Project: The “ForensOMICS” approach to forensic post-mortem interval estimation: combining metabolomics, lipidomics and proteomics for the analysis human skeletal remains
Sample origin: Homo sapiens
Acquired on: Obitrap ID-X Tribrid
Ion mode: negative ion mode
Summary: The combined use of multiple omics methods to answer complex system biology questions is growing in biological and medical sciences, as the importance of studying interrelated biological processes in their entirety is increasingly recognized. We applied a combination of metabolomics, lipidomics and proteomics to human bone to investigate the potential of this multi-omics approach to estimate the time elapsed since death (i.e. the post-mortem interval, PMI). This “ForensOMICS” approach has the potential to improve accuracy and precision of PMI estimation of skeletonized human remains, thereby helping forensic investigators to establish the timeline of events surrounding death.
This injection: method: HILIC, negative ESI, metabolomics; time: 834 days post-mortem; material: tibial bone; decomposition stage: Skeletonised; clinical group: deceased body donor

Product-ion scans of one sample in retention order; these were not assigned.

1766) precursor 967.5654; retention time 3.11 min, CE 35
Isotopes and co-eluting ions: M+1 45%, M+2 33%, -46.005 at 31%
mz,intensity
189.920,368
246.763,370
280.186,375
410.152,343
437.732,423
495.519,389
610.371,393
655.419,999
658.279,380
919.198,372

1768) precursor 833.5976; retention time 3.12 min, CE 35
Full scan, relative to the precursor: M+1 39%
mz,intensity
130.086,54
151.087,148
186.124,48
189.779,30
378.336,87
425.276,39
530.431,86
548.441,308
578.452,162
787.592,999

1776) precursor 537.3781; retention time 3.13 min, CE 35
mz,intensity
72.993,999
76.894,459
120.896,456
150.937,428
174.852,493
371.866,511
386.385,480
491.192,564
521.707,463
537.382,630

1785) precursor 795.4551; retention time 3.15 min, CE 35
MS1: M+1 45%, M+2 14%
mz,intensity
87.990,54
100.933,662
115.920,393
147.061,84
158.975,999
508.520,96

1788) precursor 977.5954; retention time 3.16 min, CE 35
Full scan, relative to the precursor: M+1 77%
mz,intensity
206.995,111
207.090,113
232.876,146
377.271,130
437.254,164
655.419,999
709.067,138
750.538,131

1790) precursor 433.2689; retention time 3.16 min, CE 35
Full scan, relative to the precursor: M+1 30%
mz,intensity
83.918,683
88.959,800
101.110,777
139.183,706
175.005,753
200.922,709
370.274,999
380.172,761

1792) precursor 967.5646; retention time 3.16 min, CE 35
mz,intensity
113.863,595
169.832,751
265.152,833
268.882,884
285.815,999
321.826,874
577.171,900

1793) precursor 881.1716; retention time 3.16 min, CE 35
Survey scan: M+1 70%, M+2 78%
mz,intensity
215.953,826
221.833,744
228.152,751
296.175,795
299.026,999
338.812,770
456.525,959
473.183,910
644.436,848
878.585,937

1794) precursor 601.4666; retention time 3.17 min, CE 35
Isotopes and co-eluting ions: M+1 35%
mz,intensity
111.913,27
126.829,27
138.953,28
206.026,27
254.196,30
269.247,42
411.382,52
479.039,27
533.420,45
601.467,999

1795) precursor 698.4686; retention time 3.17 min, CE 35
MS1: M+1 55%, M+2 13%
mz,intensity
113.127,460
203.790,430
265.849,412
286.257,411
441.987,465
451.227,438
635.474,397
670.067,460
694.219,394
698.474,999

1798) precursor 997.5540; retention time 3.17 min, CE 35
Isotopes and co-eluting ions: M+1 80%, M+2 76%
mz,intensity
154.029,57
183.815,64
219.150,58
233.815,58
253.868,62
556.293,72
719.580,71
734.442,67
794.484,70
961.578,999

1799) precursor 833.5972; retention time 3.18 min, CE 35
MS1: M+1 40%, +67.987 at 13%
mz,intensity
151.087,152
186.123,57
378.336,76
425.276,58
530.430,128
548.441,319
578.452,141
697.907,49
774.366,47
787.592,999

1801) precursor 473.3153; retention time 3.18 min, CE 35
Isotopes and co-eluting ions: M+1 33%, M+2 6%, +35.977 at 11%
mz,intensity
112.985,23
207.109,12
216.007,13
233.071,41
247.087,41
342.853,11
354.279,16
445.321,999
465.994,13
473.316,540

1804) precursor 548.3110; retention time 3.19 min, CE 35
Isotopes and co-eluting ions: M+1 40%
mz,intensity
102.034,111
104.054,117
105.975,114
179.835,113
333.377,117
414.440,130
442.196,999

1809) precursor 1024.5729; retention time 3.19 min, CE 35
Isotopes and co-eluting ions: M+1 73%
mz,intensity
132.111,429
201.163,520
213.202,500
244.945,460
265.273,475
331.736,565
787.179,579
887.953,558
961.571,999
988.610,651

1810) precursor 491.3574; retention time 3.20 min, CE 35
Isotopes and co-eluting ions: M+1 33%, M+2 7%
mz,intensity
89.950,453
96.960,999
127.913,426
158.975,549
177.846,432
198.958,504
215.183,426
403.249,416
431.425,415
483.748,508

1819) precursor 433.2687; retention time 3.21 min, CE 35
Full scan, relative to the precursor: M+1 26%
mz,intensity
69.940,715
206.167,678
206.959,631
307.771,931
370.272,838
397.292,999

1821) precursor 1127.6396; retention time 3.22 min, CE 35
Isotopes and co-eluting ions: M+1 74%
mz,intensity
161.198,40
236.122,44
308.099,42
414.903,51
620.819,45
655.353,49
787.677,51
876.656,49
1046.864,44
1081.635,999

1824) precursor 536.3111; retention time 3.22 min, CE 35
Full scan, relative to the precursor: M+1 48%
mz,intensity
168.036,88
225.999,137
345.306,75
358.095,237
385.428,70
438.059,92
445.321,999
473.315,900
490.192,182
490.399,121

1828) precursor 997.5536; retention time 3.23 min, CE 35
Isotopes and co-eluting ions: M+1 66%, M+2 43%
mz,intensity
162.055,40
291.111,36
365.160,64
425.180,51
500.345,53
554.238,62
629.404,80
794.484,78
961.577,999
997.557,98

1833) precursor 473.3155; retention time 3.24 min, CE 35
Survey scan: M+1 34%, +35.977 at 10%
mz,intensity
233.071,50
247.086,33
445.321,999
473.316,409

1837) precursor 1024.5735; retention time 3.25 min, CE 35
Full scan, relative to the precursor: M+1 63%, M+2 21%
mz,intensity
306.108,168
513.888,150
633.142,160
638.087,163
753.482,164
758.732,150
845.148,165
944.602,185
961.578,249
988.598,999

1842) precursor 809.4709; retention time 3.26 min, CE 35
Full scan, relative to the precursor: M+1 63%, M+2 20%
mz,intensity
100.933,905
110.858,42
115.920,635
118.098,45
127.881,45
140.962,50
158.975,999
307.338,68
482.911,90

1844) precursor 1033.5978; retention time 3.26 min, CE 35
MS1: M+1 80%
mz,intensity
130.061,36
236.103,34
365.159,41
425.180,29
554.239,58
569.470,27
655.422,55
697.334,39
820.499,41
987.593,999

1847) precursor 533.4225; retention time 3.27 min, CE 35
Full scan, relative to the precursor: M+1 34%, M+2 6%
mz,intensity
96.959,66
533.422,999

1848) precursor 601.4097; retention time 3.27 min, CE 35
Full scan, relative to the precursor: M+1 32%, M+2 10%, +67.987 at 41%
mz,intensity
96.959,54
533.422,999
601.410,53

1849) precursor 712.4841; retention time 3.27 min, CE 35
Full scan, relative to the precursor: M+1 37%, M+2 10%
mz,intensity
168.906,180
174.956,175
348.339,203
406.344,225
558.829,180
649.494,512
712.489,999

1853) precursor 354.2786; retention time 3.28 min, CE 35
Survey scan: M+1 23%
mz,intensity
136.900,25
157.052,109
237.301,28
249.983,37
306.773,36
354.279,999

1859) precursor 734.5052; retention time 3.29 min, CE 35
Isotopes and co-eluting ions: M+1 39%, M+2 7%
mz,intensity
130.026,43
144.053,43
158.122,41
186.124,57
257.159,54
406.342,373
411.259,85
424.352,318
454.364,183
649.488,999

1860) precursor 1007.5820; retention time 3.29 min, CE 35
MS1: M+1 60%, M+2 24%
mz,intensity
265.283,113
316.113,102
416.910,100
440.193,117
500.840,111
533.423,390
601.412,138
851.842,107
876.153,111
963.585,999

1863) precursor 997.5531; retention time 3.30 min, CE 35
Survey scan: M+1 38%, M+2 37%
mz,intensity
125.063,77
303.784,116
372.195,120
499.062,116
539.624,145
583.734,119
961.577,999

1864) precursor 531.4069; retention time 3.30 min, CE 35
mz,intensity
116.050,84
132.045,999
152.143,31
155.097,33
174.955,29
352.263,55
368.258,247
478.678,30
485.316,320
531.407,110

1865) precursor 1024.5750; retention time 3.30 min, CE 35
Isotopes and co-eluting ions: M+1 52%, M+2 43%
mz,intensity
131.065,100
153.162,106
227.003,131
239.151,126
350.307,135
453.435,162
454.255,147
720.226,144
988.599,999
988.786,186

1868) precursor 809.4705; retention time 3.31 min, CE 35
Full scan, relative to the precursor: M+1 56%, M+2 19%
mz,intensity
100.933,899
115.920,528
158.975,999
174.931,31
307.841,31
362.662,34
411.237,33
603.192,39
763.587,45
790.330,36

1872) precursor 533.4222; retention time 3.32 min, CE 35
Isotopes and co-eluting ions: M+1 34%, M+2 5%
mz,intensity
96.959,68
533.422,999

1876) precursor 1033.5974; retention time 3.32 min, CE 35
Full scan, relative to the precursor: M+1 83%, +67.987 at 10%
mz,intensity
236.103,41
365.160,50
526.361,28
554.237,44
655.422,56
697.333,41
820.503,49
858.544,47
987.471,26
987.592,999

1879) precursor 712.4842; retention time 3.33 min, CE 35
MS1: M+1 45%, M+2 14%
mz,intensity
101.860,86
291.735,84
349.714,86
433.365,232
450.372,107
451.374,164
649.493,114
676.512,979
702.073,94
712.490,999

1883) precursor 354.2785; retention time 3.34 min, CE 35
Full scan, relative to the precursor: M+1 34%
mz,intensity
157.052,123
173.406,90
189.043,14
354.279,999

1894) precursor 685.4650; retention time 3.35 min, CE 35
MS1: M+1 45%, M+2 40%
mz,intensity
130.086,68
168.113,61
186.124,57
254.247,53
406.341,313
411.259,76
424.352,349
454.362,85
649.488,999
685.464,624

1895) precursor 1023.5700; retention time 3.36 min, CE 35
mz,intensity
189.214,100
200.107,100
259.119,119
271.322,111
309.282,110
387.008,132
391.931,112
779.819,105
840.111,103
988.597,999

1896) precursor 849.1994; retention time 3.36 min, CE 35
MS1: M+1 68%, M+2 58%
mz,intensity
99.122,372
101.952,391
102.930,390
223.026,825
342.215,798
349.046,701
400.441,786
590.195,836
645.336,923
713.329,999

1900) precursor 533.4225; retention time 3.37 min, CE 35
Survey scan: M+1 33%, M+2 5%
mz,intensity
96.959,53
533.422,999

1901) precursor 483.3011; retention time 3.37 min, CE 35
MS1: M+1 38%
mz,intensity
72.883,87
116.050,277
132.045,999
153.022,132
166.851,85
317.275,88
367.246,83
368.258,512
383.719,82
439.327,84

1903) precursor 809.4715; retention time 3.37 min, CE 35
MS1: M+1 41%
mz,intensity
100.933,519
158.975,999
324.831,448
324.985,502
555.777,481
613.964,571
667.462,515
694.966,514
763.428,877
763.580,635

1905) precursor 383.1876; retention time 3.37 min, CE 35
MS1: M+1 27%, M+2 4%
mz,intensity
84.938,34
99.925,102
100.933,67
115.920,37
116.928,348
321.187,12
339.198,32
353.177,15
371.188,19
383.188,999

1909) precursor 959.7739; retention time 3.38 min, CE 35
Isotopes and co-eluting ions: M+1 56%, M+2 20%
mz,intensity
168.113,50
293.320,35
330.258,29
349.285,30
432.356,231
450.367,254
480.378,152
581.538,34
675.503,999
853.310,43

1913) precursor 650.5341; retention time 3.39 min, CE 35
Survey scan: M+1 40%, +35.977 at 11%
mz,intensity
209.117,46
278.133,35
280.264,38
291.195,44
326.233,51
366.186,68
386.289,65
590.476,158
598.884,34
650.534,999

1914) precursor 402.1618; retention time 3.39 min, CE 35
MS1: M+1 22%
mz,intensity
90.880,105
99.925,182
109.023,120
118.899,203
129.975,163
179.851,128
183.782,135
308.303,115
366.184,280
402.162,999

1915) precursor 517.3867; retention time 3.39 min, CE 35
mz,intensity
164.034,113
164.047,222
173.060,53
398.317,83
413.340,185
419.423,235
463.413,108
481.424,999
499.462,165
517.388,721

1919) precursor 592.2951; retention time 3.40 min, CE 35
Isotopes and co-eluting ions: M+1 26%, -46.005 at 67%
mz,intensity
86.890,106
185.941,99
251.997,287
275.087,111
462.269,153
488.250,97
527.032,92
534.788,96
548.306,344
592.296,999

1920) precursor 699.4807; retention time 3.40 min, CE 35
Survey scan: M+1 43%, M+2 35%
mz,intensity
130.088,106
168.114,97
369.338,191
406.345,415
424.356,393
454.367,189
565.381,307
633.369,103
663.509,999
665.516,364

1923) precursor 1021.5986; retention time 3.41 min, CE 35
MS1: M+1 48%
mz,intensity
262.177,105
440.256,114
496.864,131
589.662,116
656.424,124
670.498,120
803.763,127
836.896,119
961.578,273
988.597,999

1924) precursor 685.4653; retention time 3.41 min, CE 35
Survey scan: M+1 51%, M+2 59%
mz,intensity
174.955,185
406.342,267
411.260,112
413.220,321
424.353,263
481.207,126
507.316,127
611.297,85
649.489,999
685.464,349

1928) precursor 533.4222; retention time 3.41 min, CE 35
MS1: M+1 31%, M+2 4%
mz,intensity
72.077,8
93.020,8
96.959,59
132.054,8
167.189,9
414.929,8
455.544,9
487.379,10
497.316,32
533.422,999

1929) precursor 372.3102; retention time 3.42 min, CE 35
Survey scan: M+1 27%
mz,intensity
62.750,150
110.244,125
116.617,114
137.793,114
173.402,999
173.412,566
179.301,112
257.574,117
263.558,125
282.157,131

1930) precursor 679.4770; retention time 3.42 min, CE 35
mz,intensity
125.020,154
488.515,168
543.180,221
585.003,160
679.477,999

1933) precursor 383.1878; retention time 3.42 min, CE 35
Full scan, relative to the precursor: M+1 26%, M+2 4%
mz,intensity
84.938,41
99.925,114
100.933,80
115.920,38
116.928,418
253.252,19
321.187,14
339.198,29
371.187,17
383.188,999

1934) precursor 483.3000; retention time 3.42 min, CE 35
mz,intensity
116.050,55
132.045,103
282.865,24
350.246,25
366.241,53
419.424,44
420.427,32
421.430,372
465.420,185
483.300,999

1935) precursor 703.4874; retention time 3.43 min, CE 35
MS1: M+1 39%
mz,intensity
92.927,291
268.315,309
396.895,337
407.348,547
424.420,340
442.373,316
481.298,409
665.516,999
672.289,357
703.496,408

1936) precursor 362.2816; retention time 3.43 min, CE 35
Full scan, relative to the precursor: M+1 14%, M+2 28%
mz,intensity
61.988,999
148.001,521
155.891,568
207.914,619
249.717,507
258.168,440
267.848,436
329.221,480
353.915,450

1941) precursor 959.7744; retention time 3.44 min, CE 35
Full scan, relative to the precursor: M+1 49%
mz,intensity
216.252,84
251.074,91
285.289,86
340.102,88
391.823,85
432.357,188
450.368,290
480.379,152
565.689,100
675.504,999

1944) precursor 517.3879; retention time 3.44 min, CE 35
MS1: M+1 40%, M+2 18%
mz,intensity
112.985,70
164.047,259
244.886,77
398.317,100
413.341,196
471.327,48
471.382,60
481.425,300
499.462,69
517.388,999

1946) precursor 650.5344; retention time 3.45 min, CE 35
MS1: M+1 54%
mz,intensity
83.944,68
104.884,77
263.038,73
302.897,67
520.946,73
590.479,265
650.534,999

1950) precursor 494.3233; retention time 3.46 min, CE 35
mz,intensity
103.115,185
173.868,208
225.999,345
316.049,542
323.369,189
344.798,229
358.095,311
424.752,218
448.145,733
494.324,999

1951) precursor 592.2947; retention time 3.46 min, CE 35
mz,intensity
139.821,426
237.930,470
283.261,473
288.718,543
406.708,484
468.982,543
572.737,501
592.295,999

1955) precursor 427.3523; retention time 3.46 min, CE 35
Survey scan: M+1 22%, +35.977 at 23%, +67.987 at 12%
mz,intensity
71.950,713
143.119,760
164.845,777
254.794,773
335.330,762
381.343,999
412.319,741

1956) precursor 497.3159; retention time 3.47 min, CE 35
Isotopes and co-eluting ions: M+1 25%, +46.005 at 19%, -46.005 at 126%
mz,intensity
116.050,837
218.755,376
275.081,339
364.799,353
382.274,999
471.338,520

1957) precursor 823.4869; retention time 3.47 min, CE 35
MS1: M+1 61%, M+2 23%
mz,intensity
100.933,599
115.920,448
158.975,999
162.967,46
277.294,48
286.725,46
294.044,51
465.227,50
542.778,51
787.599,63

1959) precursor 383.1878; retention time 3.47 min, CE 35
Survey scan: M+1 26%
mz,intensity
84.938,45
99.925,90
100.933,45
116.928,334
157.974,42
248.021,41
283.041,45
326.220,40
332.663,42
383.188,999

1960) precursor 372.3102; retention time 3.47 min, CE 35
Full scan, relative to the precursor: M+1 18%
mz,intensity
68.969,836
73.928,776
109.913,739
314.222,999
351.656,779
365.826,989

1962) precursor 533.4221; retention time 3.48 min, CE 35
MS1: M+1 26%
mz,intensity
120.985,77
134.124,76
148.040,165
167.122,89
276.088,80
278.951,86
447.428,97
487.331,225
487.376,130
533.423,999

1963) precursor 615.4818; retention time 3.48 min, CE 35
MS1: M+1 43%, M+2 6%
mz,intensity
249.260,15
254.319,16
283.262,152
299.006,15
362.186,14
425.398,63
563.290,16
615.481,999

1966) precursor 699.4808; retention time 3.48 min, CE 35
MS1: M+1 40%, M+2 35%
mz,intensity
130.087,105
168.114,87
186.125,64
323.271,63
406.345,400
424.356,384
425.276,37
454.366,142
663.509,999
699.486,592

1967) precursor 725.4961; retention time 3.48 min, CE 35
mz,intensity
130.087,96
168.114,72
186.125,70
280.265,38
425.275,59
432.361,449
450.371,445
480.383,130
689.525,999
725.502,591

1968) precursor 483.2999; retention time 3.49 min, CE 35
mz,intensity
95.926,105
119.152,121
127.032,98
132.045,136
181.833,131
343.771,120
419.424,198
421.431,812
465.421,368
483.300,999

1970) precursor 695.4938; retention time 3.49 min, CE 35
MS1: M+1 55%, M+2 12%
mz,intensity
141.904,42
157.096,42
168.113,60
186.124,63
283.091,49
397.245,63
420.358,250
438.368,440
468.378,99
649.488,999

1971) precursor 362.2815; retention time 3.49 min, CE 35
mz,intensity
61.988,999
62.911,285
152.010,320
152.952,276
156.129,304
240.219,320

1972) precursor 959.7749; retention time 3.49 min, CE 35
mz,intensity
109.148,530
121.042,523
134.150,722
135.985,610
340.876,999
518.489,891
699.055,872
809.707,992

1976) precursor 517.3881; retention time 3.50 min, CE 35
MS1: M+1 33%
mz,intensity
86.897,133
112.985,453
161.861,125
164.047,316
312.873,123
413.340,248
481.424,302
517.388,999

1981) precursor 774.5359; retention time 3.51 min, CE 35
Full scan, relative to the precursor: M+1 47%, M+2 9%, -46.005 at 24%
mz,intensity
100.933,61
168.113,63
260.854,62
425.274,83
432.358,308
450.368,278
480.379,140
569.197,58
689.520,999
728.477,67

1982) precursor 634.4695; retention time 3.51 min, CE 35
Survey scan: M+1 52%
mz,intensity
88.975,47
96.907,42
185.050,46
246.946,44
350.236,169
359.656,49
512.439,45
623.827,47
634.470,999

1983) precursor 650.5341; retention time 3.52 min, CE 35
mz,intensity
158.992,401
174.136,398
174.955,999
183.828,418
310.868,396
368.929,371
474.489,388
496.944,371
567.180,386
650.534,872

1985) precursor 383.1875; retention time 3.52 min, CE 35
mz,intensity
90.119,172
116.928,316
173.206,250
216.203,211
337.346,999
373.181,178
383.188,798

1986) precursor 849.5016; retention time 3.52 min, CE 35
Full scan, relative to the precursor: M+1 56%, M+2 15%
mz,intensity
100.933,650
115.920,409
158.975,999
180.057,40
223.045,40
233.951,49
290.173,37
519.068,41
550.605,52
694.422,46

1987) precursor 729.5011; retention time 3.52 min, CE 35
mz,intensity
91.022,186
149.010,291
165.041,999
223.029,260
239.060,131
297.047,50
313.079,61
458.383,39
691.528,54
729.499,70

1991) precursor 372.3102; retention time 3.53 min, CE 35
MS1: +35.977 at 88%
mz,intensity
70.031,907
106.120,825
224.801,960
271.026,999
344.202,946

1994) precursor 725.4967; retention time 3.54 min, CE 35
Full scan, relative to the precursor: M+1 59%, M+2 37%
mz,intensity
130.088,101
168.114,71
186.125,76
349.287,46
425.278,84
432.361,413
450.372,395
480.382,165
689.525,999
725.502,682

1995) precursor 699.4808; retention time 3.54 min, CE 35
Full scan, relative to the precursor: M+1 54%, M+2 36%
mz,intensity
170.916,63
406.345,294
424.355,354
425.277,132
454.366,99
556.245,68
575.531,64
647.846,72
663.509,999
699.486,569

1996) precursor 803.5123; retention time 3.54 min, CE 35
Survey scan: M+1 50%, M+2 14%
mz,intensity
112.985,999
248.131,97
318.720,123
340.000,101
344.381,115
449.038,110
555.960,117
649.310,118
684.148,135
689.520,255

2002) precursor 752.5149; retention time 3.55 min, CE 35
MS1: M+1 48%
mz,intensity
135.041,264
145.843,238
329.707,320
362.734,280
369.334,435
370.340,319
445.794,254
491.340,278
689.521,628
752.516,999

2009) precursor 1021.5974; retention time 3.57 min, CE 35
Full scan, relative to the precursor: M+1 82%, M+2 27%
mz,intensity
107.965,30
175.787,37
177.786,40
196.047,39
277.345,44
365.158,47
392.084,48
504.073,45
643.418,59
975.592,999

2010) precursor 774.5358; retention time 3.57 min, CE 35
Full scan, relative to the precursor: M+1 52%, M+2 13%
mz,intensity
100.933,78
167.827,74
168.113,69
262.776,68
409.961,84
432.357,366
445.394,75
450.368,297
480.379,277
689.519,999

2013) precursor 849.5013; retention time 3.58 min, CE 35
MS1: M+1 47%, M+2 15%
mz,intensity
100.933,853
115.920,564
158.974,999
202.934,68
205.894,62
288.229,73
349.228,79
354.988,84
442.874,96
707.279,88

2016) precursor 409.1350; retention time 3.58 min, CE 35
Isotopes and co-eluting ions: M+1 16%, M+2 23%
mz,intensity
95.916,958
129.898,138
146.988,134
184.172,135
307.173,174
311.204,712
313.219,331
341.160,602
345.191,999
383.077,125

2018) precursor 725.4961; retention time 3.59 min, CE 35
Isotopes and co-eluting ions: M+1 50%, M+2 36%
mz,intensity
130.087,75
168.114,110
186.124,53
199.181,37
425.275,76
432.358,464
450.368,423
480.379,165
689.519,999
725.496,686

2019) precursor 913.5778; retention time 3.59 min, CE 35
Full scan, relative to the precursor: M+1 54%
mz,intensity
145.834,56
176.982,74
177.059,63
200.917,84
256.024,74
257.153,328
471.919,78
565.231,79
716.141,84
913.579,999

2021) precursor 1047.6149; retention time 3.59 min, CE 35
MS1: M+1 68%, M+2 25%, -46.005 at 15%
mz,intensity
186.852,40
211.184,38
233.105,43
238.749,42
250.910,41
365.160,63
502.347,47
540.382,52
671.205,50
1001.609,999

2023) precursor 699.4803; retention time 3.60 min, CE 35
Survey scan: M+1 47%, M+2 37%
mz,intensity
132.152,84
208.762,75
287.940,86
415.956,81
420.361,188
438.371,353
546.824,73
596.048,84
663.509,999
699.485,508

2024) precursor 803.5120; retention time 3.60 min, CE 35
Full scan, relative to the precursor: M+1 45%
mz,intensity
109.072,225
112.985,999
136.025,230
169.079,257
250.241,364
360.236,289

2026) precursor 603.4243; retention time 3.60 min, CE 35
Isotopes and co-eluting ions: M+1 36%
mz,intensity
130.164,545
130.922,547
135.898,632
181.103,544
354.992,649
497.397,761
538.581,564
557.419,999
